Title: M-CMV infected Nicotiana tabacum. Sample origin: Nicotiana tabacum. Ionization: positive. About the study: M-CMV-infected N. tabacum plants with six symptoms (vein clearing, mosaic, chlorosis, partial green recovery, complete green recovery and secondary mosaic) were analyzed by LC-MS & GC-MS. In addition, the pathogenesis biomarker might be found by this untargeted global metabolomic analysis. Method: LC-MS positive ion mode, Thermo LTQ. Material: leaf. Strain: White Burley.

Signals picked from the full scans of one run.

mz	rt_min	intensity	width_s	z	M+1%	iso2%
864.8	5.62	2.9e4	4	-	-	-
797.9	5.62	2.7e4	3	-	-	-
820.9	5.62	2.6e4	5	-	-	-
849.9	5.62	2.5e4	4	-	-	-
313.3	5.62	2.3e4	2	-	-	-
351.4	5.62	2.2e4	4	-	-	-
824.4	5.62	2.1e4	5	-	-	-
822.9	5.62	2.0e4	5	-	-	-
715.8	5.62	1.8e4	3	-	-	-
613.3	5.62	1.7e4	3	-	-	-
468.6	5.62	1.6e4	2	-	-	-
727.8	5.62	1.2e4	5	-	-	-
599.8	5.62	1.2e4	6	-	-	-
664.7	5.62	1.1e4	6	-	-	-
632.1	5.62	1.1e4	3	-	-	-
286.5	5.62	1.1e4	8	-	-	-
855.1	5.62	1.0e4	3	-	-	-
687.5	5.62	1.0e4	4	-	-	-
808.1	5.62	1.0e4	5	-	-	-
429.6	5.63	2.5e4	3	1	40	-
424.4	5.63	2.4e4	2	-	-	-
379.9	5.63	2.3e4	3	-	-	-
385.4	5.63	2.0e4	3	-	-	-
852.1	5.63	1.8e4	4	-	-	-
373.3	5.63	1.7e4	2	-	-	-
482.6	5.63	1.2e4	5	-	-	-
292.2	5.63	3.8e4	2	-	-	-
336.4	5.63	3.0e4	2	-	-	-
297.4	5.63	1.9e4	3	-	-	-
454.4	5.63	1.9e4	1	-	-	-
987.1	5.63	1.2e4	2	-	-	-
985.8	5.63	1.2e4	3	-	-	-
347.3	5.63	1.1e4	7	-	-	-
991.8	5.64	4.5e4	3	1	72	-
330.3	5.64	2.6e4	3	-	-	-
730.6	5.64	2.4e4	4	-	-	-
476.5	5.64	2.2e4	4	1	24	-
990.9	5.64	1.5e4	5	-	-	-
919.9	5.64	1.3e4	9	-	-	-
626.6	5.64	1.0e4	3	-	-	-
987.8	5.64	1.0e4	9	-	-	-
731.7	5.65	5.1e4	2	1	58	-
270.4	5.65	3.9e4	2	-	-	-
871.2	5.65	2.9e4	5	-	-	-
306.2	5.65	2.6e4	2	-	-	-
311.4	5.65	2.2e4	2	-	-	-
775.9	5.65	2.2e4	4	-	-	-
350.3	5.65	2.1e4	4	-	-	-
782.4	5.65	1.9e4	3	-	-	-
726.7	5.65	1.4e4	5	-	-	-
399.6	5.65	1.2e4	6	-	-	-
394.5	5.65	1.2e4	9	-	-	-
641.7	5.65	1.2e4	4	-	-	-
743.8	5.66	6.1e4	3	1	55	-
427.4	5.66	4.1e4	3	1	46	-
449.6	5.66	2.8e4	3	1	35	-
377.5	5.66	4.8e4	2	-	-	-
728.5	5.66	4.8e4	7	-	-	-
443.5	5.66	3.5e4	3	-	-	-
784.7	5.67	4.5e4	8	-	-	-
346.3	5.67	4.3e4	5	-	-	-
339.4	5.67	2.4e4	1	1	30	-
490.5	5.67	2.2e4	2	-	-	-
650.7	5.67	2.1e4	4	-	-	-
272.3	5.67	1.8e4	6	-	-	-
804.8	5.67	1.4e4	4	-	-	-
983.9	5.67	1.4e4	7	-	-	-
520.1	5.67	1.3e4	5	-	-	-
366.4	5.67	1.2e4	5	-	-	-
928.8	5.67	1.1e4	8	-	-	-
945.1	5.67	1.1e4	3	-	-	-
538.3	5.68	5.8e4	3	1	54	17
655.8	5.68	1.4e4	6	-	-	-
704.5	5.68	1.3e4	3	-	-	-
413.4	5.69	3.7e4	2	-	-	-
654.8	5.69	2.0e4	7	-	-	-
417.5	5.69	1.5e4	3	-	-	-
904.0	5.69	2.1e4	4	-	-	-
895.8	5.69	1.8e4	7	-	-	-
465.6	5.69	1.8e4	5	-	-	-
984.4	5.69	1.5e4	6	-	-	-
792.0	5.69	1.3e4	4	-	-	-
669.8	5.69	1.3e4	7	-	-	-
780.9	5.69	1.2e4	4	-	-	-
271.3	5.70	4.4e4	5	-	-	-
300.5	5.70	3.2e4	3	-	-	-
861.8	5.70	1.9e4	5	-	-	-
233.3	5.70	1.8e4	4	-	-	-
567.6	5.70	1.6e4	4	-	-	-
836.5	5.70	1.3e4	5	-	-	-
855.7	5.70	1.1e4	5	-	-	-
735.0	5.70	1.1e4	4	-	-	-
929.0	5.70	1.0e4	3	-	-	-
870.6	5.70	1.0e4	3	-	-	-
882.9	5.71	2.4e4	11	-	-	-
322.4	5.71	2.1e4	3	-	-	-
460.4	5.71	1.5e4	4	1	46	-
943.5	5.71	1.4e4	9	-	-	-
947.8	5.71	1.2e4	5	-	-	-
376.5	5.71	1.2e4	3	-	-	-
583.6	5.71	1.1e4	4	-	-	-
653.7	5.71	1.1e4	5	-	-	-
324.5	5.71	1.1e4	5	-	-	-
921.9	5.71	1.0e4	7	1	73	-
951.8	5.72	4.9e4	3	1	65	-
806.9	5.72	2.2e4	5	-	-	-
839.7	5.72	2.1e4	3	-	-	-
807.8	5.72	1.9e4	4	-	-	-
676.9	5.72	1.8e4	5	-	-	-
931.5	5.72	1.3e4	4	-	-	-
651.9	5.72	1.2e4	6	-	-	-
664.0	5.72	1.1e4	3	-	-	-
983.5	5.72	1.1e4	6	-	-	-
893.7	5.72	5.9e4	9	1	71	-
910.7	5.72	5.8e4	9	-	-	-
311.3	5.72	5.8e4	2	1	19	-
824.5	5.72	3.6e4	3	1	84	-
576.4	5.72	2.8e4	1	-	-	-
600.9	5.72	2.6e4	3	-	-	-
823.7	5.72	2.5e4	3	-	-	-
577.5	5.72	1.7e4	3	-	-	-
923.8	5.72	1.7e4	10	-	-	-
599.5	5.72	1.4e4	6	-	-	-
341.4	5.72	1.4e4	3	-	-	-
892.9	5.72	1.4e4	11	-	-	-
565.6	5.72	1.2e4	6	-	-	-
538.6	5.72	1.1e4	4	-	-	-
819.9	5.72	1.1e4	6	-	-	-
993.7	5.72	1.1e4	9	-	-	-
668.9	5.72	1.0e4	10	-	-	-
608.5	5.72	1.0e4	4	-	-	-
476.6	5.72	1.0e4	2	-	-	-
334.3	5.72	9.9e3	8	-	-	-
305.4	5.73	3.6e4	2	-	-	-
357.5	5.73	3.4e4	2	1	28	-
317.3	5.73	1.8e4	3	-	-	-
610.2	5.73	1.7e4	4	-	-	-
792.6	5.74	2.5e4	4	-	-	-
568.2	5.74	1.7e4	4	-	-	-
731.6	5.74	1.0e4	4	-	-	-
686.2	5.74	5.9e4	4	1	51	-
977.2	5.74	4.9e4	5	-	-	-
827.8	5.74	4.7e4	6	1	52	-
834.3	5.74	4.2e4	7	1	52	-
874.9	5.74	2.5e4	11	-	-	-
793.7	5.74	2.4e4	7	1	69	-
612.5	5.74	2.4e4	6	-	-	-
905.1	5.74	2.4e4	5	-	-	-
745.7	5.74	1.9e4	5	1	66	-
448.3	5.74	1.9e4	2	-	-	-
933.9	5.74	1.6e4	11	-	-	-
939.9	5.74	1.2e4	4	-	-	-
628.6	5.74	1.2e4	8	-	-	-
640.1	5.74	1.1e4	3	-	-	-
989.6	5.74	1.1e4	3	-	-	-
447.4	5.74	1.1e4	4	-	-	-
321.3	5.74	1.0e4	7	-	-	-
755.9	5.75	3.4e4	3	-	-	-
786.8	5.75	2.6e4	3	-	-	-
822.7	5.75	2.6e4	4	-	-	-
969.8	5.75	2.2e4	3	1	56	-
853.8	5.75	1.6e4	7	-	-	-
611.7	5.75	1.5e4	6	-	-	-
884.0	5.75	1.4e4	8	-	-	-
926.9	5.75	1.1e4	4	-	-	-
774.7	5.76	1.6e4	5	-	-	-
954.9	5.76	1.3e4	3	-	-	-
850.7	5.76	1.3e4	3	-	-	-
535.9	5.76	1.3e4	6	-	-	-
566.6	5.76	1.0e4	5	-	-	-
911.8	5.77	4.2e4	8	1	39	-
913.9	5.77	2.4e4	10	-	-	-
502.2	5.77	2.1e4	2	-	-	-
616.5	5.77	1.9e4	3	-	-	-
813.8	5.77	1.8e4	2	1	51	-
660.5	5.77	1.8e4	3	-	-	-
507.6	5.77	1.7e4	2	-	-	-
665.6	5.77	1.7e4	6	-	-	-
817.0	5.77	1.4e4	4	-	-	-
708.8	5.77	1.4e4	4	1	57	-
680.7	5.77	1.4e4	4	-	-	-
617.8	5.77	1.4e4	7	-	-	-
899.7	5.77	1.1e4	7	-	-	-
695.9	5.77	1.1e4	8	-	-	-
644.5	5.77	1.0e4	6	-	-	-
489.2	5.77	3.4e4	3	1	31	-
722.8	5.77	3.3e4	3	-	-	-
481.6	5.77	3.3e4	2	1	22	-
476.3	5.77	2.9e4	2	-	-	-
905.8	5.77	2.7e4	10	-	-	-
852.8	5.77	2.6e4	3	-	-	-
477.5	5.77	2.5e4	2	-	-	-
882.8	5.77	2.5e4	3	-	-	-
629.9	5.77	2.3e4	4	-	-	-
369.4	5.77	2.3e4	5	-	-	-
946.7	5.77	2.3e4	2	1	77	-
890.8	5.77	2.2e4	4	-	-	-
750.8	5.77	2.1e4	3	1	51	-
689.5	5.77	2.0e4	2	-	-	-
551.7	5.77	1.9e4	4	1	56	-
